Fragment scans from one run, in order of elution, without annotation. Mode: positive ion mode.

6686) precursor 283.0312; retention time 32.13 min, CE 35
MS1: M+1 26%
Large [>40%] at m/z 267.0015.
Medium [10-40%] at m/z 266.0334.
Small [<10%] at m/z 265.1414; 218.9743; 251.0613; 268.0537; 247.1767; 264.1816; 241.1505; 269.0394.

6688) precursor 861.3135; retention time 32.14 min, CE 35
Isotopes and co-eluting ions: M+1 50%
Large [>40%] at m/z 829.2966.
Medium [10-40%] at m/z 843.1255; 730.0501; 846.3135; 698.0233; 414.2332; 701.7374; 731.0916.
Small [<10%] at m/z 819.7616; 466.1315; 481.0828; 641.8991; 815.1065; 713.1171.

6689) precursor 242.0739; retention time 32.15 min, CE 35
Large [>40%] at m/z 201.0208; 223.9864; 202.0548; 214.0201; 204.1366.
Medium [10-40%] at m/z 196.1368; 221.2496; 223.2486; 233.1817; 224.8259; 225.7601; 171.1421; 234.2715; 168.0079.

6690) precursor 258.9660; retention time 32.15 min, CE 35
Large [>40%] at m/z 217.9709.
Medium [10-40%] at m/z 250.0904.
Small [<10%] at m/z 241.1396; 251.2992; 185.0501; 223.2784; 231.0121; 213.9913; 197.1026.

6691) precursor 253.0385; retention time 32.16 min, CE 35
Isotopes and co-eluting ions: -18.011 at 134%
Large [>40%] at m/z 235.1241; 217.1940; 237.1398; 212.0759.
Medium [10-40%] at m/z 211.0896; 207.2320; 151.0291; 209.0620; 208.2094; 225.1887; 197.2290.
Small [<10%] at m/z 230.0046; 239.0347; 95.0626.

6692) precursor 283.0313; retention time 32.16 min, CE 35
Large [>40%] at m/z 267.0864.
Medium [10-40%] at m/z 266.2339; 219.0432.
Small [<10%] at m/z 265.3061; 251.0234; 208.7803; 268.0965; 113.1290; 269.2073; 240.9117; 250.0815.

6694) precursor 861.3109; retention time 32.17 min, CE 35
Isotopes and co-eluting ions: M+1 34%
Large [>40%] at m/z 829.5765; 714.2509; 830.2442; 842.7202; 843.5894; 729.2052.
Medium [10-40%] at m/z 816.9175; 695.0571; 739.9603; 750.3909; 483.8876; 533.0692; 541.1000; 768.9188.

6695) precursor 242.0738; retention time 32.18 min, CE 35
Large [>40%] at m/z 200.9647; 201.9037; 214.0647.
Medium [10-40%] at m/z 206.1121; 223.8248; 176.0594; 196.2403; 205.1446; 176.9903; 204.0950.
Small [<10%] at m/z 171.1939; 209.0852; 129.0203; 169.1801.

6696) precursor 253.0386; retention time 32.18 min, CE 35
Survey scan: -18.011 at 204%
Large [>40%] at m/z 235.1026.
Medium [10-40%] at m/z 237.1450; 225.1383; 217.2547; 207.1951; 212.1264; 150.9193; 243.8493; 195.0097; 197.2336; 179.0659.
Small [<10%] at m/z 209.1790; 193.1674; 175.1224.

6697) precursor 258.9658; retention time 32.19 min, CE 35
Large [>40%] at m/z 217.9888; 250.1717.
Small [<10%] at m/z 230.9003; 241.1002; 175.0922; 202.9622; 185.0144; 215.1348; 197.1691; 212.9838; 201.1014; 251.2699; 223.1938; 161.1435.

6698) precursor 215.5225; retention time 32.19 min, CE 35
Large [>40%] at m/z 207.2005.
Medium [10-40%] at m/z 185.9436; 197.1160; 174.9605; 197.9306; 199.0213; 153.1112; 205.9327; 159.1629; 181.1819.
Small [<10%] at m/z 204.1388; 112.0904; 187.1412; 187.9653.

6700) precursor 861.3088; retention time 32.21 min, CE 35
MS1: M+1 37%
Large [>40%] at m/z 829.6656; 843.0079.
Medium [10-40%] at m/z 828.8994; 700.8173; 704.7829; 516.8839; 726.5282; 483.6578; 601.5181; 831.9716; 820.7063; 699.4708; 768.4933; 739.6024.

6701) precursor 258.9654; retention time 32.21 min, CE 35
Large [>40%] at m/z 217.9324.
Small [<10%] at m/z 250.0097; 241.1479; 231.0158; 250.8193; 240.2079.

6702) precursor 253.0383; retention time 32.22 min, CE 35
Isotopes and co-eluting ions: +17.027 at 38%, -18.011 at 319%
Large [>40%] at m/z 235.1127; 236.9509.
Medium [10-40%] at m/z 211.9949; 225.2034; 151.0546; 207.0921; 208.2640; 211.2340; 216.7909; 178.9590; 135.1218.
Small [<10%] at m/z 238.0048; 113.1450; 163.0806.

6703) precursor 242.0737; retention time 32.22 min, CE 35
Large [>40%] at m/z 200.8463; 201.9756; 224.1180.
Medium [10-40%] at m/z 214.2336; 225.0598; 203.9576; 212.1851; 102.0577; 176.0826; 220.7948.
Small [<10%] at m/z 234.1053; 223.2116; 121.1082; 219.0860.

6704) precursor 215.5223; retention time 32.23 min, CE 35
Large [>40%] at m/z 174.9524; 185.8709; 207.1789; 198.1396.
Medium [10-40%] at m/z 206.0798; 188.1828; 199.1933; 180.1965; 181.1301; 111.9867; 171.9689; 173.0866; 153.0412; 159.0972.

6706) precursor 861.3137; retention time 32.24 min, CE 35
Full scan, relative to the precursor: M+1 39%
Large [>40%] at m/z 818.4734; 829.3463; 843.4285; 664.2714.
Medium [10-40%] at m/z 579.4063; 563.4545; 838.7325; 844.0443; 693.9918; 811.0712; 702.5635; 828.4236; 680.5671; 820.6286.

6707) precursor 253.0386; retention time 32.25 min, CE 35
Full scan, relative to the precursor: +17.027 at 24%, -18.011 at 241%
Large [>40%] at m/z 235.1970; 237.0066; 151.1778.
Medium [10-40%] at m/z 212.1024; 207.2659; 243.8729; 225.0336; 131.0354; 193.2443; 179.2015; 113.1409; 175.2095; 132.9225; 136.9979.

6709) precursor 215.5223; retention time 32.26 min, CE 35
Large [>40%] at m/z 174.9687; 186.0012; 207.1269; 197.9509; 199.0038.
Medium [10-40%] at m/z 197.1052; 208.0088; 187.8667; 180.9801; 112.0413; 180.1110; 187.1362; 157.0499; 153.1106.

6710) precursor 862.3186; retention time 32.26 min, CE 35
Large [>40%] at m/z 843.8643; 830.1848; 476.1460; 536.0597; 817.1027.
Medium [10-40%] at m/z 831.0352; 844.6545; 680.8402; 825.4124; 732.0321; 620.2731; 647.6118; 628.9287; 584.2377.

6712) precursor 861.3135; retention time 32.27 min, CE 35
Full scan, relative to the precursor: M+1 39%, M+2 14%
Large [>40%] at m/z 843.3621; 829.4981; 842.4172; 753.5984.
Medium [10-40%] at m/z 318.9539; 814.6218; 821.0012; 786.7109; 746.7673; 485.6517; 823.1332; 817.0547; 824.3860; 715.9431.

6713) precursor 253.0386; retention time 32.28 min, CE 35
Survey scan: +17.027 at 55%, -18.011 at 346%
Large [>40%] at m/z 235.2271; 237.0070; 212.0459; 225.0473.
Medium [10-40%] at m/z 207.1049; 232.2032; 151.0125; 197.0246; 209.1149; 211.0860; 113.0577; 217.2783; 175.0862; 163.0392.

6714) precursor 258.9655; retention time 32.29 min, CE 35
Large [>40%] at m/z 217.8194.
Medium [10-40%] at m/z 250.0355; 241.1658.
Small [<10%] at m/z 250.7657; 231.0632; 240.1956; 185.0545; 227.2325; 203.1018; 234.7991; 196.9865; 175.0811; 129.1642; 159.0304.

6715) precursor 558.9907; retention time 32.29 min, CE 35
Large [>40%] at m/z 471.7380.
Medium [10-40%] at m/z 462.1932; 462.8300; 546.9458; 503.4896; 465.8074.
Small [<10%] at m/z 456.4910; 509.3892; 543.6915; 537.4304; 428.7853; 538.1764; 541.3188; 498.5947.

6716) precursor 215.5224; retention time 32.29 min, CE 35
Large [>40%] at m/z 207.1502; 198.1717; 185.9427; 174.8103; 206.0807; 181.1207.
Medium [10-40%] at m/z 180.1171; 188.0582; 111.9145; 187.1688; 171.9971; 199.0458; 181.9929; 159.0414.

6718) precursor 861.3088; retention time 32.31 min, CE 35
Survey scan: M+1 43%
Large [>40%] at m/z 829.5297.
Medium [10-40%] at m/z 842.2686; 825.2161; 715.6397; 851.5240; 844.0725; 752.2779; 742.6387; 706.3402.
Small [<10%] at m/z 722.0836; 843.4349; 769.2238; 856.0330; 315.2686.

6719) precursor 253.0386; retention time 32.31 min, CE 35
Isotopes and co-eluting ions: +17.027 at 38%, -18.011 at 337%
Large [>40%] at m/z 235.2131; 212.1155; 217.2695.
Medium [10-40%] at m/z 236.9483; 225.1445; 207.0962; 195.1102; 113.1160; 234.2759; 197.1045; 150.9841; 237.9733; 141.0881; 209.1548.

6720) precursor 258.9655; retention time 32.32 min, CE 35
Large [>40%] at m/z 217.8593.
Medium [10-40%] at m/z 250.1181.
Small [<10%] at m/z 241.2302; 231.0573; 215.0800; 161.0616; 222.9795.

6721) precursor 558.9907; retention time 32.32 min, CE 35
Large [>40%] at m/z 471.7736; 462.3667.
Medium [10-40%] at m/z 547.0672; 503.4239; 465.7927; 456.4402; 463.0458.
Small [<10%] at m/z 509.4647; 537.3737; 546.3724; 543.1866; 543.9818; 497.6908; 504.1284.

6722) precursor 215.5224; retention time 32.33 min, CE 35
Large [>40%] at m/z 207.0915; 185.8813; 174.8691; 197.0769; 197.9121.
Medium [10-40%] at m/z 198.9762; 180.9908; 168.1277; 153.0945; 195.0583; 173.1002; 171.0064; 172.0939; 169.9934.

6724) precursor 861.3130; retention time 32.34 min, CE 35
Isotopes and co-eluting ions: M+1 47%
Large [>40%] at m/z 829.4235.
Medium [10-40%] at m/z 849.9034; 842.3406; 806.3868; 843.6345; 746.8521; 691.3758; 693.9062; 386.1313; 846.1826.
Small [<10%] at m/z 484.1889; 538.9938; 577.9029; 703.3022.

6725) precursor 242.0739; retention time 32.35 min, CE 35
Large [>40%] at m/z 201.0706; 224.1796; 202.0687; 213.9617.
Medium [10-40%] at m/z 232.7500; 206.1728; 204.0070; 221.2447; 181.9904; 213.1491; 157.0803.
Small [<10%] at m/z 183.8532; 225.1150; 168.1056.

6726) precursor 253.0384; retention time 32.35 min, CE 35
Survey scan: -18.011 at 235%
Large [>40%] at m/z 235.1862.
Medium [10-40%] at m/z 236.9971; 207.1053; 212.0666; 217.2308; 224.8743; 244.9477; 151.0228; 197.1517; 211.1989; 209.1778; 179.1741; 243.9822.
Small [<10%] at m/z 183.1159.

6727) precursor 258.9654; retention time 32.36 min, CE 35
Large [>40%] at m/z 217.8629; 250.0890.
Medium [10-40%] at m/z 241.0821; 223.1504.
Small [<10%] at m/z 230.9710; 175.0630; 240.1420; 197.0092; 243.0192; 161.0291; 185.0434; 230.2696; 133.1503; 216.2747.

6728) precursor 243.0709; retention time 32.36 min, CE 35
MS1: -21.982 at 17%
Large [>40%] at m/z 201.9079; 225.1643.
Medium [10-40%] at m/z 203.0611; 215.2600; 183.0431; 145.1537; 207.1670.
Small [<10%] at m/z 197.1715; 189.0122; 226.2844; 219.9994; 147.1922; 227.2716; 193.1313.

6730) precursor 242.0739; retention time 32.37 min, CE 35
Large [>40%] at m/z 200.9504; 224.2375; 202.0240; 204.1027.
Medium [10-40%] at m/z 214.1425; 220.1818; 168.1731; 180.8251; 234.1679; 198.1726; 177.0235; 158.1626; 205.9442.
Small [<10%] at m/z 208.2291.

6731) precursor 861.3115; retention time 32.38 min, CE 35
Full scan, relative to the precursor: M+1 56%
Large [>40%] at m/z 747.2123; 843.1409; 842.0192; 751.3917; 846.2466; 822.2039.
Medium [10-40%] at m/z 721.2892; 833.0816; 598.7776; 769.8758; 814.4295; 844.0821; 831.4907; 625.5283.

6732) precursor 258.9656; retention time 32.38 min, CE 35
Large [>40%] at m/z 250.1015; 218.0328.
Medium [10-40%] at m/z 241.0944.
Small [<10%] at m/z 230.9540; 251.0898; 240.1832; 222.9855; 203.0642; 184.9780; 216.2509; 173.9582; 187.0894; 215.0883; 251.7151.

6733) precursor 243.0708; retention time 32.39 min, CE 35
Large [>40%] at m/z 201.9202; 235.1539; 225.1049.
Medium [10-40%] at m/z 203.0100; 214.9808; 196.9525; 230.9885; 207.1455; 169.1287; 199.1308; 211.9960.
Small [<10%] at m/z 219.7853; 193.0534; 88.0294.

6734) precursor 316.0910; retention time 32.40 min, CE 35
Large [>40%] at m/z 261.1570; 297.2761; 298.1629.
Medium [10-40%] at m/z 300.8159; 133.0826; 288.1489; 275.1312; 132.0844; 257.8159; 307.2278; 249.1464; 270.3260; 252.9707; 281.1730.

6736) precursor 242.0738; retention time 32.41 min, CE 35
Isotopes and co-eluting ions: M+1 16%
Large [>40%] at m/z 200.9744; 224.0788; 204.0329; 201.9679; 218.9525; 220.8858.
Medium [10-40%] at m/z 214.0409; 199.2512; 224.9327; 199.9741; 213.1227; 205.9377; 207.9086; 232.9426.

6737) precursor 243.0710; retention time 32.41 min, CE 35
Large [>40%] at m/z 225.1537; 234.9722; 202.0281.
Medium [10-40%] at m/z 233.9190; 199.1610; 77.0737; 172.9352; 215.1407; 210.7760; 220.8151; 153.1013; 129.0896.
Small [<10%] at m/z 202.8111; 187.1032.

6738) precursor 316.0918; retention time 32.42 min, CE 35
Large [>40%] at m/z 297.3063; 298.2418; 279.2286; 288.0284; 273.1818; 275.1230; 261.0401; 248.8914.
Medium [10-40%] at m/z 262.3060; 268.2612; 307.9943; 157.1235; 219.9618; 292.9001.

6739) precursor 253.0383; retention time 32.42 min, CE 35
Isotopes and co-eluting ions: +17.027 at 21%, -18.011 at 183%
Large [>40%] at m/z 235.0790; 212.0180.
Medium [10-40%] at m/z 231.9833; 207.1259; 211.1766; 217.2419; 197.0515; 151.1017; 244.1053; 225.1840; 192.8409; 109.0438.
Small [<10%] at m/z 209.1725; 244.7952.

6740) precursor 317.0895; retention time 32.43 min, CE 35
Large [>40%] at m/z 147.1767; 271.0569; 237.0692; 275.8443; 298.2649; 260.9255; 299.2241; 272.9241.
Medium [10-40%] at m/z 289.1099; 221.1324; 253.1305; 280.3044; 247.1304; 288.1859.

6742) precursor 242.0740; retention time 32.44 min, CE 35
Large [>40%] at m/z 224.1062; 178.1727; 202.2128; 201.1479; 204.2146.
Medium [10-40%] at m/z 214.0469; 187.1997; 170.0786; 199.1354; 225.1862; 212.9321; 148.0018; 168.9891; 168.1267.

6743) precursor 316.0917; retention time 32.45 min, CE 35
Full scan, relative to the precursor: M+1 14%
Large [>40%] at m/z 297.2096; 261.1058; 298.3149.
Medium [10-40%] at m/z 273.2922; 274.8599; 308.0627; 114.1184; 279.3511; 288.1760; 224.2717; 244.1658; 307.1327; 243.2693; 295.8153.

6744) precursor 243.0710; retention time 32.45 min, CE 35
Large [>40%] at m/z 222.2540; 225.1721; 202.0157; 235.0748.
Medium [10-40%] at m/z 226.2800; 234.0832; 235.8259; 144.9023; 214.7554; 202.9685; 210.9773; 206.9470; 199.0491.
Small [<10%] at m/z 229.0802.

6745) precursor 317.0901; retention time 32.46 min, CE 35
Large [>40%] at m/z 147.0315; 298.2936; 271.1638; 299.2040; 237.0073; 115.0788.
Medium [10-40%] at m/z 261.0423; 113.0136; 289.2143; 307.7789; 294.8404; 309.0674; 273.0013; 293.9832.

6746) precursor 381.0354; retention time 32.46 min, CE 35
Large [>40%] at m/z 312.9797.
Medium [10-40%] at m/z 311.9864.
Small [<10%] at m/z 340.1059; 363.1116; 339.0806.

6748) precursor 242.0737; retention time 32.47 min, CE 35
Large [>40%] at m/z 224.2466; 201.0114.
Medium [10-40%] at m/z 171.1489; 198.1803; 206.1276; 219.1672; 186.0916; 167.9285; 209.1924; 216.1918; 169.1837; 188.1513; 184.0103; 203.8432.

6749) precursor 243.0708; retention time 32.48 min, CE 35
Large [>40%] at m/z 201.9834.
Medium [10-40%] at m/z 222.1256; 215.1534; 230.7761; 183.0269; 168.9538; 229.1173; 207.0654; 210.7804; 185.2006; 197.9956; 109.1309.
Small [<10%] at m/z 199.0798; 159.1158.

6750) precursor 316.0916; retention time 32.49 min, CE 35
Large [>40%] at m/z 297.3264; 298.3321; 261.1136.
Medium [10-40%] at m/z 288.0839; 274.7137; 301.0151; 270.0518; 273.1338; 292.9114; 177.1989; 244.3072; 271.9461; 307.7149; 138.1722.

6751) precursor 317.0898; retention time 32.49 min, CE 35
Large [>40%] at m/z 147.1125; 299.2235; 298.2669; 237.0530.
Medium [10-40%] at m/z 271.0764; 115.1337; 272.8069; 261.0593; 275.9775; 295.9720; 223.1067; 253.0379.
Small [<10%] at m/z 113.1059; 277.9812.

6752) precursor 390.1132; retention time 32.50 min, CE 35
Large [>40%] at m/z 307.9777; 372.4596.
Medium [10-40%] at m/z 371.4054; 348.7917; 322.1190; 297.9023; 344.2210; 345.1236; 311.9212; 284.9245; 254.8104; 343.3148; 186.2217; 381.2239.

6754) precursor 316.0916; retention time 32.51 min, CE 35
Large [>40%] at m/z 298.2797; 297.2359; 260.8837.
Medium [10-40%] at m/z 279.2866; 274.8267; 287.8520; 262.2144; 301.1432; 240.1500; 299.9438; 273.0576; 147.8806.
Small [<10%] at m/z 176.9721; 270.1765.

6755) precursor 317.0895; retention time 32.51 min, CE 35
Large [>40%] at m/z 147.1124; 298.1626.
Medium [10-40%] at m/z 299.0663; 237.1282; 115.0648; 271.2909; 220.8354; 309.0305; 273.2286; 260.8638; 262.0883.
Small [<10%] at m/z 276.9942; 274.1120; 289.9256.

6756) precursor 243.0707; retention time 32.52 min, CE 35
Large [>40%] at m/z 202.0265; 225.1559.
Medium [10-40%] at m/z 215.0344; 197.1299; 198.9676; 198.1259; 201.1184; 187.2255; 164.9593; 213.0204; 173.1881; 231.2788; 185.0426; 203.0617.

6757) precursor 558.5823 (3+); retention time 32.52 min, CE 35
Large [>40%] at m/z 471.6730; 462.3066.
Medium [10-40%] at m/z 546.8040; 503.3978; 465.7549.
Small [<10%] at m/z 463.0043; 509.4796; 707.0348; 456.7407; 537.8647; 456.1245; 504.0594; 544.0817; 583.3532.

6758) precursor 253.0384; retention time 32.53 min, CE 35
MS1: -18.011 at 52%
Large [>40%] at m/z 235.2465; 207.2265.
Medium [10-40%] at m/z 212.1085; 225.1833; 244.8621; 150.9507; 237.0070; 243.7654; 179.0951; 209.0361; 153.1950; 224.2089; 232.1689.
Small [<10%] at m/z 189.2245.

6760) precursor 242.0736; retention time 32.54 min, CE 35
Large [>40%] at m/z 213.8894; 197.1864; 224.2698; 221.0331; 210.0173; 206.1520; 178.0607; 200.9850.
Medium [10-40%] at m/z 88.0509; 239.1737; 168.2077; 204.0931; 130.0238; 209.0946.

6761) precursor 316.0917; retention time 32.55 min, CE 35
Large [>40%] at m/z 297.2452; 298.0942; 273.1133; 288.2264.
Medium [10-40%] at m/z 279.0112; 177.1040; 275.1856; 279.7929; 216.1453; 261.0432; 284.0797; 272.1605; 294.7660; 259.2656.

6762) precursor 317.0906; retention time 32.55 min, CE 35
Large [>40%] at m/z 147.1196; 298.2778.
Medium [10-40%] at m/z 260.9836; 299.1805; 271.2570; 237.0007; 275.7777; 253.1695; 273.0121.
Small [<10%] at m/z 256.3021; 300.8051; 277.1055; 296.7675; 308.0583.

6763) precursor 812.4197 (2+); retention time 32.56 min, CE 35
Large [>40%] at m/z 737.1596; 738.0022.
Medium [10-40%] at m/z 680.7377; 789.2645; 681.4850; 1166.6289.
Small [<10%] at m/z 794.5863; 723.2808; 679.9713; 802.7366; 724.0347; 1165.6323; 666.8721; 1223.6057.

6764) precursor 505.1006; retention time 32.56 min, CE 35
Large [>40%] at m/z 473.0001; 488.9993.
Medium [10-40%] at m/z 487.1055.
Small [<10%] at m/z 282.9650; 414.8622; 413.1677; 265.1795; 267.0666; 384.7544.

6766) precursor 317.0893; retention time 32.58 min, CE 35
Large [>40%] at m/z 147.0654; 298.2484.
Medium [10-40%] at m/z 236.9959; 280.8910; 115.1550; 289.0812; 299.1914; 261.0272; 271.0000; 296.1522.
Small [<10%] at m/z 269.0687; 301.7568; 307.6901; 155.1631.

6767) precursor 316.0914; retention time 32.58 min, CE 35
Large [>40%] at m/z 297.2332; 298.1491; 279.2126.
Medium [10-40%] at m/z 261.0310; 273.1918; 274.9698; 244.9060; 306.7571; 271.7322; 236.0045; 288.2521; 301.1607; 302.1794; 300.1523.

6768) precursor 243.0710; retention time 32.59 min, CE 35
Large [>40%] at m/z 225.1407; 202.0702.
Medium [10-40%] at m/z 222.2506; 234.1472; 201.0977; 202.9379; 77.0908; 226.2500; 215.0671; 197.1947; 144.8986.
Small [<10%] at m/z 184.9733; 129.1669; 206.9107.

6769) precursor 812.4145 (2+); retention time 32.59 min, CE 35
Large [>40%] at m/z 737.2426.
Medium [10-40%] at m/z 681.1370; 738.0892; 680.3478; 789.0202; 1165.6096; 723.3232.
Small [<10%] at m/z 667.0469; 1166.5735; 802.7568; 1067.4375; 1164.6354; 1223.6094; 666.2278.

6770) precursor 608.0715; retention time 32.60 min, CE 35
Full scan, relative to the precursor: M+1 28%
Large [>40%] at m/z 395.2138.
Medium [10-40%] at m/z 590.0334; 441.9638; 396.2455.
Small [<10%] at m/z 591.8859; 363.2176; 367.9376; 561.1062; 427.1848; 576.0181; 349.9420; 353.0844; 577.1723; 364.3203.

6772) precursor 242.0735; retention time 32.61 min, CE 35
Large [>40%] at m/z 201.1198; 224.2311; 202.0202; 195.8017; 213.9957.
Medium [10-40%] at m/z 158.0450; 109.0900; 198.0129; 184.1684; 157.0665; 130.9128; 183.0845; 206.1257; 210.0501.

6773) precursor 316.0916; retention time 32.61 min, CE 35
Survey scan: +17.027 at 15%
Large [>40%] at m/z 297.2444; 279.3248.
Medium [10-40%] at m/z 288.1541; 131.9337; 273.1302; 260.9865; 307.0970; 280.0429; 210.2695; 300.1134.
Small [<10%] at m/z 177.1534; 235.9267; 227.1716; 300.9410.

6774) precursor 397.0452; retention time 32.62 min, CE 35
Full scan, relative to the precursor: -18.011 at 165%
Large [>40%] at m/z 365.2474; 381.8946; 380.9485; 369.0305; 236.0610; 378.0392; 379.0586.
Medium [10-40%] at m/z 195.0175; 382.9106; 313.0399; 314.1519; 339.0962; 351.0470; 284.8197.

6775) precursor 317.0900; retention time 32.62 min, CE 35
Large [>40%] at m/z 147.0979; 115.0382.
Medium [10-40%] at m/z 236.9833; 298.2054; 299.2866; 271.2521; 284.9760; 220.9702; 289.7197; 261.0428; 301.0441.
Small [<10%] at m/z 276.9660; 262.3160; 240.8480.

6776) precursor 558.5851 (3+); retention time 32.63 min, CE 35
Large [>40%] at m/z 471.6943; 462.4252.
Medium [10-40%] at m/z 546.9415; 503.4078; 456.5006.
Small [<10%] at m/z 465.7595; 509.3730; 706.8983; 546.0903; 583.3455; 543.2313; 538.1916; 466.3671; 433.6703.

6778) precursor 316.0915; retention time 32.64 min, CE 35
Large [>40%] at m/z 297.2517.
Medium [10-40%] at m/z 235.9995; 298.2308; 132.0072; 261.0966; 279.2924; 114.0476; 133.0227; 273.2914; 113.0676; 241.2754; 107.0986.
Small [<10%] at m/z 275.0549; 251.7774.

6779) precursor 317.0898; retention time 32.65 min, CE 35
Large [>40%] at m/z 147.0752; 298.2980; 115.0768; 237.1094.
Medium [10-40%] at m/z 299.2713; 275.7375; 113.1373; 220.9225; 271.1752; 273.1398; 253.1735; 261.0614; 280.3449; 274.2538.

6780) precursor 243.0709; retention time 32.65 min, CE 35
Large [>40%] at m/z 201.9522; 225.1118; 234.8158.
Medium [10-40%] at m/z 221.9723; 230.7954; 227.2247; 197.1510; 210.9933; 145.1318; 219.9045.
Small [<10%] at m/z 202.9803; 180.9049; 238.7624; 158.9915.

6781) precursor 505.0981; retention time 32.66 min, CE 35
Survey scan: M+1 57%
Large [>40%] at m/z 473.0717; 488.9756.
Medium [10-40%] at m/z 487.0648; 414.7751; 384.7356.
Small [<10%] at m/z 282.9313; 338.8665; 486.1419; 413.1440; 250.8603; 379.6722; 337.7089; 324.9810; 265.0858.

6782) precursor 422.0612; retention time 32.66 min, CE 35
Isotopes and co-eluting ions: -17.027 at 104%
Large [>40%] at m/z 381.2736; 403.4530; 407.0155; 378.9071; 362.9634; 390.0313; 374.9123.
Medium [10-40%] at m/z 366.8021; 357.9574; 349.8674; 356.9566; 404.4507; 272.9491; 356.0785.

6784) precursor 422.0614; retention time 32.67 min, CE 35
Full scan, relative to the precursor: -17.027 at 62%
Large [>40%] at m/z 381.2381; 376.3139; 404.4440; 375.2347; 399.1125; 403.4527; 389.7023; 407.1263.
Medium [10-40%] at m/z 384.9395; 379.0503; 406.4572; 345.6694; 383.2541; 353.9983.

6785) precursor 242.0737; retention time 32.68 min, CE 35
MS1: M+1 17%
Large [>40%] at m/z 200.9844; 224.0882.
Medium [10-40%] at m/z 204.0253; 224.9337; 214.1446; 168.8553; 198.9083; 200.1896; 95.0747; 132.0680; 184.1562; 209.0784.
Small [<10%] at m/z 208.1705; 220.0911.

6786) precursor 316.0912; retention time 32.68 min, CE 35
Large [>40%] at m/z 297.3612.
Medium [10-40%] at m/z 132.1602; 279.2727; 113.1244; 260.8376; 133.1429; 298.3317; 274.9525.
Small [<10%] at m/z 236.0957; 273.2816; 308.2720; 270.2846; 134.1649; 143.0917.

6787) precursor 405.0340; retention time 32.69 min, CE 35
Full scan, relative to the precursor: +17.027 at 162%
Large [>40%] at m/z 314.9637.
Small [<10%] at m/z 219.0359; 145.0925; 396.1340; 309.0689; 375.9439; 386.4367; 319.1324; 390.0306; 348.2063; 387.3188; 377.2908; 331.0124.

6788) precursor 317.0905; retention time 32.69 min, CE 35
Large [>40%] at m/z 236.9715; 147.0926; 113.1278; 115.1307.
Medium [10-40%] at m/z 298.3075; 235.0902; 261.0293; 280.2540; 299.2111; 271.2682; 272.9647.
Small [<10%] at m/z 224.1944; 275.1089; 242.8935.

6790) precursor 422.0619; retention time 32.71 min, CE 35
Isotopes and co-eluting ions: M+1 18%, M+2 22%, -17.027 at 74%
Large [>40%] at m/z 381.2226; 407.0941; 403.2171; 378.9664; 404.3269.
Medium [10-40%] at m/z 377.9766; 406.1928; 390.3779; 238.8764; 396.0600; 347.8527; 374.7517; 263.7985; 357.7130.

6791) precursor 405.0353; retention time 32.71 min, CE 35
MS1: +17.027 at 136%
Large [>40%] at m/z 314.9621.
Medium [10-40%] at m/z 218.8875.
Small [<10%] at m/z 386.4620; 396.0204; 387.3042; 340.3693; 145.0294; 361.1628; 330.9987; 304.1503; 180.8341; 349.2838; 389.2469; 192.9399.

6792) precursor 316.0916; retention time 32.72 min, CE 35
Large [>40%] at m/z 297.2737.
Medium [10-40%] at m/z 279.3302; 114.1121; 113.0852; 298.1481; 241.2200; 288.1695.
Small [<10%] at m/z 261.0578; 274.7222; 273.1762; 107.0777; 280.1106; 269.3120; 284.1860.

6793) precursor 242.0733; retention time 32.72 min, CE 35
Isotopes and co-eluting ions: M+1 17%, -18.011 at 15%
Large [>40%] at m/z 224.0378; 200.9604; 221.0652; 214.1778; 202.0797; 206.0388.
Medium [10-40%] at m/z 203.8045; 222.0686; 207.1128; 212.0853; 231.0303; 178.0090; 113.1294; 150.9057.

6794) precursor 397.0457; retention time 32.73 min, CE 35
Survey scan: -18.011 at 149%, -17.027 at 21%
Large [>40%] at m/z 365.2476; 381.1149; 382.0321; 379.2099.
Medium [10-40%] at m/z 378.3404; 285.1262; 383.1271; 369.2141; 380.4482; 368.4127; 236.0133; 325.0242; 281.0827; 340.6806.

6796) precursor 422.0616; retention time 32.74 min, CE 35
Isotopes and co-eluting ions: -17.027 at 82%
Large [>40%] at m/z 407.1933; 404.1729; 405.0676; 406.0966; 403.2243.
Medium [10-40%] at m/z 306.9785; 392.3527; 378.9060; 413.2868; 381.1721; 353.1973; 367.7453; 261.2034; 254.9774.

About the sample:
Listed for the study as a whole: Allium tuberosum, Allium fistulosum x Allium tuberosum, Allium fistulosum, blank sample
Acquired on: LTQ-FT (Thermo Fisher Scientific)
Sample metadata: tissue: leaf; organism: Allium fistulosum; cultivar: Nissatonegi
Data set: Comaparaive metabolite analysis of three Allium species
